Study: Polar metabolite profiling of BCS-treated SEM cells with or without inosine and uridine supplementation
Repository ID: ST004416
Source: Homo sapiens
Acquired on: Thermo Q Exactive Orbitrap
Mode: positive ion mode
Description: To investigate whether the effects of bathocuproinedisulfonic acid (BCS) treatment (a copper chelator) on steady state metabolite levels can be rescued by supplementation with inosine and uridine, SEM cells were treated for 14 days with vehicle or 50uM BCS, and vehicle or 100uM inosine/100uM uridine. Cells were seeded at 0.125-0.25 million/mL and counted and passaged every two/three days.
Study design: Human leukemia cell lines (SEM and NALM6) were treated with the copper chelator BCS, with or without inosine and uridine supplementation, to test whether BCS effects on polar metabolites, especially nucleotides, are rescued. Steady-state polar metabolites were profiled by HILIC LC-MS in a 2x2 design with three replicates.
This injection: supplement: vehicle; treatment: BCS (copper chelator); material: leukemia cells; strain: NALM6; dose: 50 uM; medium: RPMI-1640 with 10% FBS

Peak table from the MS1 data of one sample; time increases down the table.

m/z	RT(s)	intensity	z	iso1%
304.023	719	1.2e5	-	-
463.071	719	1.2e5	-	-
367.050	719	1.2e5	-	-
181.991	719	6.9e4	-	-
259.939	719	6.5e4	-	-
271.226	719	5.2e4	-	-
396.394	720	1.1e5	-	-
705.795	720	8.5e4	-	-
823.929	720	6.7e4	-	-
429.288	720	6.3e4	-	-
308.090	721	4.1e5	1	13
206.055	721	1.1e5	-	-
485.053	721	1.1e5	-	-
423.017	721	1.0e5	-	-
284.991	721	8.8e4	-	-
823.762	721	7.6e4	-	-
169.086	721	5.7e4	-	-
651.192	723	1.9e5	1	27
435.076	723	9.4e4	-	-
464.940	723	6.2e4	-	-
129.139	723	5.5e4	-	-
176.139	724	3.5e5	-	-
712.077	724	8.9e4	-	-
710.792	724	6.1e4	-	-
827.754	725	2.0e5	-	-
831.752	725	9.1e4	-	-
343.027	725	8.6e4	-	-
214.032	725	6.6e4	-	-
832.086	725	5.5e4	-	-
234.077	726	2.8e5	-	-
321.045	726	1.7e5	-	-
334.076	726	1.5e5	-	-
172.116	726	6.7e4	-	-
237.169	726	5.4e4	-	-
710.076	727	8.1e5	-	-
286.248	727	1.3e5	-	-
503.064	727	1.3e5	-	-
144.138	727	5.7e4	-	-
302.243	728	1.8e5	-	-
250.051	728	5.9e4	-	-
286.055	730	1.1e5	-	-
157.074	730	7.0e4	-	-
385.061	730	6.5e4	-	-
435.219	730	5.7e4	-	-
409.058	731	1.1e5	-	-
473.032	731	1.1e5	-	-
411.057	731	9.3e4	-	-
189.196	731	5.4e4	-	-
463.121	732	7.0e4	-	-
118.079	733	4.5e5	-	-
621.568	733	3.1e5	-	-
475.069	733	8.5e4	-	-
453.087	733	7.7e4	-	-
711.933	733	7.3e4	-	-
357.249	733	6.7e4	-	-
498.109	733	6.6e4	-	-
256.100	733	6.2e4	-	-
446.094	734	5.9e5	1	14
164.085	734	1.7e5	-	-
445.098	734	1.4e5	-	-
451.049	734	1.2e5	-	-
432.280	734	5.7e4	-	-
536.007	736	6.3e4	-	-
278.087	736	5.5e4	-	-
161.165	736	5.4e4	-	-
106.086	736	5.2e4	-	-
110.071	737	3.2e5	-	-
377.011	737	5.2e4	-	-
115.087	739	4.5e5	-	-
339.055	739	2.8e5	-	-
386.092	739	7.1e4	-	-
139.018	739	6.7e4	-	-
621.192	740	4.1e5	2	60
243.158	740	2.6e5	2	21
70.065	740	9.8e4	-	-
183.102	740	5.8e4	-	-
621.818	741	1.3e5	-	-
621.942	743	1.2e5	-	-
588.992	743	1.1e5	-	-
562.993	744	2.3e5	-	-
97.991	744	6.0e4	-	-
406.097	744	5.9e4	-	-
255.097	745	4.3e5	-	-
442.085	745	2.9e5	-	-
363.055	745	2.5e5	-	-
567.947	745	1.2e5	-	-
989.117	745	8.7e4	-	-
545.966	746	1.1e6	1	27
586.993	746	6.8e5	1	27
563.977	746	3.0e5	1	26
988.823	746	1.7e5	-	-
385.037	746	1.4e5	-	-
380.082	746	1.1e5	-	-
585.959	746	5.1e4	-	-
152.057	747	2.2e5	-	-
933.610	747	1.3e5	-	-
712.076	747	8.3e4	-	-
643.936	747	7.4e4	-	-
345.044	747	7.1e4	-	-
401.011	747	6.6e4	-	-
988.529	749	2.3e5	-	-
988.587	749	2.2e5	-	-
470.114	749	7.9e4	-	-
435.172	749	5.3e4	-	-
377.118	750	2.9e5	-	-
368.082	750	1.4e5	-	-
399.100	750	1.3e5	-	-
351.055	750	1.0e5	-	-
988.941	750	9.9e4	-	-
934.055	750	6.4e4	-	-
988.469	751	1.8e5	-	-
989.001	751	8.9e4	-	-
369.053	751	6.1e4	-	-
347.071	752	4.0e5	1	12
988.410	752	1.7e5	-	-
933.889	752	1.1e5	-	-
189.135	752	7.4e4	-	-
933.667	753	1.2e5	-	-
933.722	755	1.2e5	-	-
520.105	755	7.9e4	-	-
705.936	755	7.0e4	-	-
988.705	756	1.9e5	-	-
712.362	756	6.3e4	-	-
988.765	757	2.0e5	-	-
988.646	757	1.9e5	-	-
373.037	757	7.3e4	-	-
455.081	760	1.5e5	-	-
712.075	760	9.7e4	-	-
933.832	762	1.2e5	-	-
988.883	762	1.2e5	1	36
933.778	762	8.6e4	-	-
313.018	762	5.2e4	-	-
161.128	763	9.8e5	1	8
144.102	763	3.7e5	-	-
331.029	763	3.0e5	1	15
371.021	764	7.5e5	1	16
386.995	764	1.6e5	-	-
348.056	764	8.5e4	-	-
393.003	765	1.0e5	-	-
490.971	765	7.2e4	-	-
586.105	769	7.3e4	-	-
175.144	771	6.9e4	-	-
164.091	771	6.7e4	-	-
172.982	771	5.3e4	-	-
712.219	775	6.6e4	-	-
710.791	775	6.3e4	-	-
343.027	776	6.0e4	-	-
216.632	776	5.4e4	-	-
234.982	777	9.9e4	-	-
338.071	777	9.2e4	-	-
445.097	782	5.3e4	-	-
706.224	783	7.6e4	-	-
377.011	783	7.5e4	-	-
339.055	784	2.5e5	-	-
361.037	786	4.6e5	1	12
617.821	786	8.1e4	-	-
380.129	788	3.3e5	1	15
276.071	788	2.8e5	-	-
367.134	788	1.8e5	-	-
258.060	788	1.6e5	-	-
988.764	788	1.4e5	-	-
212.055	788	1.3e5	-	-
464.007	788	1.1e5	-	-
425.139	788	1.1e5	-	-
362.029	788	9.9e4	-	-
240.050	788	7.2e4	-	-
665.127	789	8.8e5	1	27
304.066	789	8.2e5	1	12
347.071	789	7.8e5	1	15
286.055	789	2.3e5	-	-
555.146	789	1.9e5	1	25
441.134	789	1.3e5	-	-
369.053	789	1.2e5	-	-
659.978	789	6.3e4	-	-
366.040	790	2.5e5	-	-
194.045	790	1.7e5	-	-
250.051	790	7.0e4	-	-
138.019	792	6.0e4	-	-
714.808	793	2.7e5	-	-
779.426	793	1.0e5	-	-
779.334	793	8.1e4	-	-
388.022	793	6.0e4	-	-
712.219	793	5.8e4	-	-
779.608	794	1.3e5	-	-
712.077	794	1.1e5	-	-
443.304	794	5.8e4	-	-
714.976	795	1.7e5	-	-
659.747	797	9.7e4	-	-
348.056	797	5.2e4	-	-
779.700	799	1.6e5	-	-
419.081	799	1.2e5	-	-
779.882	799	9.5e4	-	-
712.362	799	8.0e4	-	-
988.588	799	6.6e4	-	-
160.097	799	5.4e4	-	-
714.641	800	2.3e5	-	-
266.172	800	6.8e4	-	-
214.032	800	6.3e4	-	-
659.669	801	8.2e4	-	-
659.901	802	1.1e5	-	-
